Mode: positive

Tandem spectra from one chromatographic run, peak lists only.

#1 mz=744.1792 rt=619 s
117.0898; 49 | 156.9466; 32 | 165.9122; 44 | 249.1645; 32 | 270.2160; 37 | 283.1257; 35 | 305.1946; 39 | 311.1993; 43 | 336.8016; 33 | 345.7357; 47 | 429.1625; 35 | 493.3250; 35 | 531.6705; 42 | 630.3591; 33 | 637.3662; 35 | 661.4438; 33 | 716.8791; 35 | 729.7731; 39 | 735.4818; 34 | 740.7390; 42 | 741.1547; 43 | 741.5126; 37 | 742.0128; 56 | 742.2642; 68 | 742.4346; 35 | 742.5218; 42 | 742.6274; 42 | 744.1696; 100

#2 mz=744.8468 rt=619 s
141.1263; 12 | 157.1242; 17 | 186.1155; 13 | 217.1022; 17 | 241.1941; 17 | 243.1573; 19 | 267.1213; 12 | 267.1841; 15 | 298.8761; 12 | 302.7028; 14 | 325.2175; 12 | 401.2427; 18 | 409.2662; 15 | 415.9387; 13 | 445.2807; 16 | 516.3502; 14 | 516.8371; 12 | 577.1526; 21 | 597.9656; 14 | 685.8824; 13 | 707.4706; 12 | 719.4727; 12 | 725.4747; 14 | 725.8525; 20 | 726.0350; 14 | 742.5256; 15 | 743.1517; 14 | 744.8362; 100

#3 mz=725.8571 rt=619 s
81.0309; 64 | 175.1410; 34 | 215.1478; 50 | 267.1736; 29 | 279.1241; 36 | 299.2912; 34 | 302.2033; 76 | 329.8826; 32 | 331.2072; 31 | 371.2383; 51 | 380.2741; 35 | 505.3483; 35 | 595.3286; 29 | 619.9214; 37 | 673.1822; 32 | 685.4337; 100 | 686.4285; 45 | 687.4529; 44 | 700.0627; 35 | 716.5388; 33 | 720.1989; 33 | 722.5105; 36 | 723.0848; 37 | 723.4938; 48 | 723.7419; 48 | 723.9999; 85 | 724.1651; 84 | 724.2361; 50

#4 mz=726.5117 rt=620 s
157.1202; 17 | 185.1146; 19 | 215.1493; 20 | 228.8125; 17 | 234.1746; 13 | 270.1151; 14 | 270.2173; 17 | 344.9029; 15 | 383.2574; 14 | 384.2621; 14 | 447.2958; 17 | 467.3041; 17 | 603.3643; 14 | 662.9269; 16 | 685.4382; 49 | 687.4273; 14 | 705.8171; 20 | 723.1611; 13 | 723.5117; 32 | 723.8411; 14 | 724.1837; 20 | 724.2392; 37 | 724.5029; 56 | 724.5529; 23 | 724.6664; 17 | 724.8149; 27 | 725.0067; 32 | 726.5048; 100

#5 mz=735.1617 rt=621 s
85.0945; 5 | 101.0589; 7 | 157.0974; 5 | 157.1222; 5 | 206.1420; 6 | 227.8138; 7 | 247.1604; 6 | 302.2112; 6 | 309.2436; 6 | 312.3008; 7 | 313.2126; 5 | 380.2370; 7 | 464.4193; 8 | 603.4166; 6 | 702.5385; 6 | 702.7789; 5 | 719.4975; 6 | 721.7660; 6 | 730.1123; 5 | 731.4133; 6 | 731.4813; 5 | 732.0718; 5 | 732.4114; 7 | 732.5352; 100 | 732.6469; 7 | 733.0419; 78 | 733.5307; 40 | 735.1598; 70

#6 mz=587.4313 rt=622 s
106.0390; 7 | 173.0769; 4 | 181.0797; 5 | 213.0130; 5 | 238.1134; 5 | 242.9368; 6 | 247.2193; 6 | 251.1244; 4 | 255.9309; 5 | 268.0251; 4 | 269.1370; 4 | 281.2900; 4 | 287.1322; 4 | 313.1997; 4 | 331.1869; 5 | 357.3313; 4 | 438.0604; 4 | 440.2350; 6 | 477.8466; 8 | 558.0199; 5 | 572.4156; 6 | 584.1496; 6 | 584.9159; 5 | 585.0084; 4 | 585.2669; 6 | 585.4081; 6 | 585.5308; 8 | 587.4276; 100

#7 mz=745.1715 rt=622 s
117.0868; 10 | 167.0704; 11 | 195.7985; 9 | 244.1673; 11 | 297.9488; 10 | 331.2332; 10 | 380.2495; 9 | 390.2850; 9 | 395.9052; 10 | 524.8584; 9 | 573.3683; 10 | 590.0535; 10 | 661.7769; 9 | 710.3627; 8 | 719.2009; 12 | 724.3036; 8 | 725.8176; 12 | 726.1618; 8 | 730.9971; 9 | 739.9222; 10 | 741.5131; 9 | 742.4719; 8 | 742.5168; 8 | 743.4210; 8 | 745.1741; 100

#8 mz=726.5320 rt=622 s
99.1163; 23 | 204.9894; 22 | 251.0524; 23 | 342.2127; 23 | 383.2558; 24 | 409.2684; 29 | 421.2732; 30 | 468.8109; 23 | 475.2858; 28 | 505.3641; 28 | 583.8986; 39 | 584.4106; 23 | 612.9344; 34 | 613.3663; 23 | 685.4389; 100 | 686.4338; 28 | 687.4461; 23 | 692.0700; 24 | 719.4978; 23 | 721.3693; 34 | 723.1464; 42 | 723.4249; 22 | 723.4676; 29 | 723.5150; 31 | 723.8260; 26 | 724.1747; 22 | 724.2446; 57 | 724.8633; 48

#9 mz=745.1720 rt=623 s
185.1166; 7 | 215.1463; 10 | 217.0869; 9 | 280.8539; 7 | 291.1793; 7 | 295.8528; 7 | 351.2360; 8 | 363.9280; 8 | 422.8181; 7 | 461.3353; 8 | 496.8292; 8 | 583.8913; 8 | 628.4144; 7 | 640.4295; 8 | 681.9922; 7 | 725.5042; 15 | 725.8251; 11 | 737.5134; 14 | 741.5049; 10 | 742.4978; 11 | 742.5508; 9 | 742.7026; 8 | 742.8588; 9 | 743.0161; 9 | 743.1824; 18 | 743.4530; 7 | 743.5125; 9 | 745.1796; 100

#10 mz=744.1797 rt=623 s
135.0034; 16 | 172.9814; 18 | 291.1596; 25 | 293.1425; 19 | 310.2049; 15 | 351.2638; 18 | 405.1166; 15 | 438.2850; 24 | 445.2824; 16 | 486.6934; 19 | 493.3289; 26 | 527.2238; 18 | 551.3508; 16 | 552.3686; 15 | 621.4326; 17 | 660.9389; 16 | 682.1393; 17 | 725.4867; 32 | 741.8533; 30 | 741.9896; 18 | 742.1613; 15 | 742.5051; 51 | 744.1820; 100

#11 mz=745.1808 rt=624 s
87.0460; 6 | 173.0748; 4 | 185.1153; 5 | 247.8273; 7 | 273.1859; 6 | 371.7404; 4 | 422.7418; 5 | 438.2977; 8 | 441.0742; 4 | 503.8039; 5 | 712.9747; 6 | 725.4820; 7 | 725.8375; 7 | 726.1390; 6 | 726.1637; 7 | 739.2288; 5 | 742.5228; 7 | 742.9893; 5 | 743.1935; 12 | 743.4097; 5 | 743.5069; 14 | 745.1734; 100

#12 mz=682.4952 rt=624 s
123.0375; 9 | 132.9657; 6 | 195.1048; 11 | 197.0777; 7 | 233.1119; 5 | 268.8553; 12 | 280.6990; 8 | 285.1057; 6 | 289.1478; 12 | 341.1554; 6 | 347.0570; 5 | 380.2397; 6 | 439.2076; 8 | 477.1128; 8 | 503.0704; 7 | 513.4432; 5 | 616.8843; 5 | 636.9250; 7 | 640.5674; 5 | 678.4655; 5 | 679.4612; 14 | 680.1423; 7 | 680.7119; 15 | 680.8052; 7 | 680.9215; 9 | 680.9708; 12 | 682.4927; 100

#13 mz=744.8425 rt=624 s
99.0805; 3 | 157.1174; 3 | 233.1689; 3 | 247.8244; 3 | 259.1658; 3 | 267.1793; 3 | 272.1731; 3 | 273.1939; 3 | 323.2893; 3 | 367.2557; 3 | 432.0959; 3 | 437.2589; 3 | 595.7288; 3 | 612.4056; 3 | 691.5010; 3 | 699.9917; 4 | 726.2704; 3 | 739.9861; 3 | 741.0298; 3 | 741.4992; 3 | 742.2108; 3 | 742.4507; 4 | 742.7392; 3 | 742.8834; 3 | 743.1836; 4 | 743.2664; 3 | 744.8428; 100

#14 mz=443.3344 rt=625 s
80.9492; 5 | 101.0683; 4 | 122.9808; 6 | 123.0406; 5 | 132.9839; 6 | 133.0627; 4 | 142.9972; 4 | 203.0648; 4 | 205.0412; 8 | 217.8835; 4 | 236.9373; 4 | 237.1272; 7 | 275.1008; 5 | 276.1249; 4 | 277.1821; 5 | 335.0924; 4 | 341.1892; 4 | 375.2600; 6 | 441.1646; 6 | 441.2593; 4 | 441.3143; 5 | 441.3515; 11 | 443.3333; 100

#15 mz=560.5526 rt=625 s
101.0786; 79 | 138.0370; 71 | 158.9693; 97 | 217.1023; 58 | 226.9502; 50 | 238.9891; 61 | 265.1375; 71 | 275.0707; 50 | 283.1148; 55 | 289.0637; 53 | 304.2562; 47 | 315.1948; 74 | 319.2350; 53 | 320.9910; 53 | 322.2315; 58 | 330.9774; 68 | 335.1022; 100 | 374.1555; 53 | 393.0002; 47 | 403.0372; 50 | 431.9761; 50 | 462.8153; 58 | 495.0681; 61 | 495.3278; 55 | 527.5260; 68 | 557.2830; 74 | 557.5993; 50 | 558.3983; 100

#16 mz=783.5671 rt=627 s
328.7883; 6 | 343.1503; 5 | 403.8160; 6 | 404.7946; 6 | 428.7220; 5 | 435.9458; 7 | 447.3031; 7 | 516.0413; 7 | 532.0665; 8 | 578.9882; 7 | 622.4262; 8 | 635.7537; 6 | 645.2950; 6 | 652.6788; 6 | 704.4966; 6 | 725.4726; 12 | 726.1703; 9 | 728.5164; 6 | 748.5568; 10 | 777.1232; 7 | 779.5098; 7 | 779.5513; 6 | 781.0389; 16 | 781.0901; 16 | 781.6140; 9 | 781.7922; 12 | 782.0389; 30 | 783.5718; 100

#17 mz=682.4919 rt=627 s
117.0909; 7 | 257.8788; 10 | 281.1715; 8 | 291.1638; 8 | 340.0732; 8 | 395.2088; 8 | 408.0362; 8 | 429.1564; 12 | 457.9648; 8 | 476.2771; 9 | 513.0260; 8 | 604.2044; 9 | 626.3910; 9 | 636.9415; 11 | 640.0594; 8 | 643.0429; 8 | 661.4580; 8 | 663.7023; 7 | 665.2562; 9 | 670.4489; 9 | 679.3301; 9 | 679.4531; 14 | 679.8078; 9 | 680.4257; 8 | 680.4619; 12 | 680.7312; 16 | 680.9622; 10 | 682.4916; 100

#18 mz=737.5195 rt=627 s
215.1443; 16 | 224.1704; 9 | 261.1363; 10 | 267.1750; 13 | 277.0295; 9 | 285.8520; 12 | 287.0888; 11 | 302.2195; 9 | 305.2066; 10 | 341.3448; 11 | 342.2222; 11 | 351.2244; 9 | 380.2525; 10 | 389.2442; 15 | 397.1216; 11 | 429.2755; 11 | 622.5779; 10 | 679.4597; 11 | 733.5361; 21 | 734.0209; 13 | 734.5263; 23 | 734.8289; 60 | 735.0231; 9 | 735.1617; 100 | 735.4111; 9 | 735.5002; 35 | 735.7058; 9 | 735.8244; 11

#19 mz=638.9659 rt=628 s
89.0607; 7 | 127.0365; 8 | 161.1221; 8 | 193.0865; 9 | 195.0002; 9 | 219.0046; 9 | 226.9533; 8 | 246.8677; 8 | 270.7188; 12 | 280.8199; 12 | 307.1473; 11 | 328.7838; 10 | 385.1253; 7 | 470.9565; 10 | 473.2911; 7 | 476.9734; 10 | 487.1201; 8 | 552.0050; 11 | 590.9429; 8 | 635.4644; 10 | 636.1710; 10 | 636.4805; 9 | 636.9473; 16 | 637.1941; 26 | 637.3384; 10 | 637.3848; 11 | 637.4525; 80 | 638.9683; 100

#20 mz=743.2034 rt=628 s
272.9895; 33 | 273.1913; 41 | 380.2414; 33 | 382.1954; 34 | 407.7374; 31 | 438.7658; 46 | 447.2897; 40 | 489.0440; 30 | 499.6816; 44 | 525.3507; 63 | 675.4459; 31 | 700.5279; 31 | 703.0184; 41 | 714.3829; 55 | 719.1219; 33 | 724.2309; 33 | 725.5026; 29 | 725.8357; 38 | 736.1696; 30 | 739.5211; 100 | 739.8439; 91 | 741.0247; 49 | 741.5023; 34

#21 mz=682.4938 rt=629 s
117.0937; 9 | 236.9910; 8 | 267.1208; 12 | 270.9825; 8 | 325.1135; 9 | 327.1530; 8 | 345.1908; 8 | 359.0253; 10 | 393.2479; 8 | 431.1932; 8 | 446.0260; 8 | 482.9897; 8 | 496.3406; 8 | 513.3300; 7 | 592.2025; 9 | 634.8315; 9 | 637.1869; 8 | 650.4803; 10 | 663.4304; 8 | 678.5253; 9 | 679.4057; 14 | 679.4676; 17 | 679.5967; 13 | 680.4611; 15 | 680.5186; 10 | 680.7043; 11 | 680.7904; 8 | 682.4948; 100

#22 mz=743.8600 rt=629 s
135.0014; 49 | 240.9818; 44 | 252.8217; 49 | 305.8705; 61 | 325.2177; 54 | 354.9809; 44 | 369.2486; 74 | 389.2404; 67 | 390.2746; 61 | 391.2098; 48 | 415.0886; 44 | 435.2900; 48 | 496.3358; 100 | 533.0159; 52 | 559.3591; 44 | 575.0254; 44 | 583.8763; 59 | 621.4365; 43 | 641.4391; 71 | 716.1461; 46 | 717.3613; 48 | 724.7313; 54 | 726.1709; 72 | 727.0735; 54 | 733.3122; 44 | 737.4802; 54 | 739.9301; 54 | 740.8283; 52

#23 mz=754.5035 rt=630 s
132.0695; 13 | 244.1686; 17 | 267.1719; 13 | 306.2116; 13 | 370.2503; 18 | 415.2122; 15 | 426.9975; 12 | 458.7832; 13 | 481.3047; 13 | 553.8066; 13 | 585.0376; 17 | 618.3560; 14 | 650.5052; 14 | 714.4334; 16 | 720.9170; 13 | 739.5190; 26 | 750.0516; 17 | 750.4987; 20 | 750.7374; 15 | 750.8350; 18 | 750.9272; 15 | 751.5173; 17 | 751.8468; 14 | 752.1981; 13 | 752.3159; 13 | 752.5220; 13 | 754.5063; 100
